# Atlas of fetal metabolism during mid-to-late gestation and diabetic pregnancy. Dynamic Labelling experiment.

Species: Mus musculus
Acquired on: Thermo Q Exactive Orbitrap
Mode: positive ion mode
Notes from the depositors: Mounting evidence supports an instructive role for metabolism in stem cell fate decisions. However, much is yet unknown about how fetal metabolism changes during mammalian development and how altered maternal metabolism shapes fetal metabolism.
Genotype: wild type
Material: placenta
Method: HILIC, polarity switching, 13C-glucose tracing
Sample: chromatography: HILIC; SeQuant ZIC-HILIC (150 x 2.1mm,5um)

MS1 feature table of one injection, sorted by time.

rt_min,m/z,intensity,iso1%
26.69,208.933,2.6e3,-
26.75,95.086,7.8e4,-
26.75,128.963,6.6e3,-
26.75,129.127,3.3e3,-
26.81,144.081,3.5e3,-
26.81,665.818,3.3e3,-
26.81,209.153,2.7e3,-
26.86,91.055,2.5e4,-
26.86,304.299,4.9e3,-
26.86,711.753,4.3e3,-
26.86,488.415,2.5e3,-
26.92,128.938,9.0e3,-
26.92,112.100,5.7e3,-
26.92,112.125,5.2e3,-
26.92,157.122,3.2e3,-
26.92,130.065,3.2e3,-
26.92,815.745,3.1e3,-
26.92,185.117,2.9e3,-
26.92,552.389,2.7e3,-
26.92,137.025,2.7e3,-
26.97,128.936,8.1e3,-
26.97,112.125,5.6e3,-
26.97,274.894,4.9e3,-
26.97,234.070,3.5e3,-
26.97,319.903,3.2e3,-
26.97,262.143,2.9e3,-
26.97,87.044,2.9e3,-
26.97,91.095,2.9e3,-
26.97,526.881,2.7e3,-
27.03,96.079,4.4e3,-
27.03,288.143,2.8e3,-
27.03,199.096,2.7e3,-
27.09,187.107,3.8e3,-
27.09,188.175,2.8e3,-
27.09,888.736,2.6e3,-
27.15,694.748,3.3e3,-
27.15,950.736,3.2e3,-
27.20,112.076,7.3e3,-
27.20,274.924,4.6e3,-
27.26,475.824,4.0e3,-
27.26,255.231,3.3e3,-
27.26,236.081,2.4e3,-
27.31,286.274,4.0e3,-
27.37,123.964,4.2e3,-
27.37,756.750,3.3e3,-
27.37,132.065,2.9e3,-
27.37,72.045,2.7e3,-
27.37,526.429,2.7e3,-
27.43,222.112,3.9e3,-
27.43,612.788,3.8e3,-
27.43,283.102,3.7e3,-
27.43,314.178,3.5e3,-
27.48,350.834,3.8e3,-
27.48,126.055,2.9e3,-
27.55,212.084,7.6e3,-
27.55,689.772,3.6e3,-
27.60,234.904,7.3e3,-
27.65,188.909,4.2e3,-
27.65,672.767,3.9e3,-
27.65,460.839,3.4e3,-
27.65,544.820,3.1e3,-
27.65,166.107,2.9e3,-
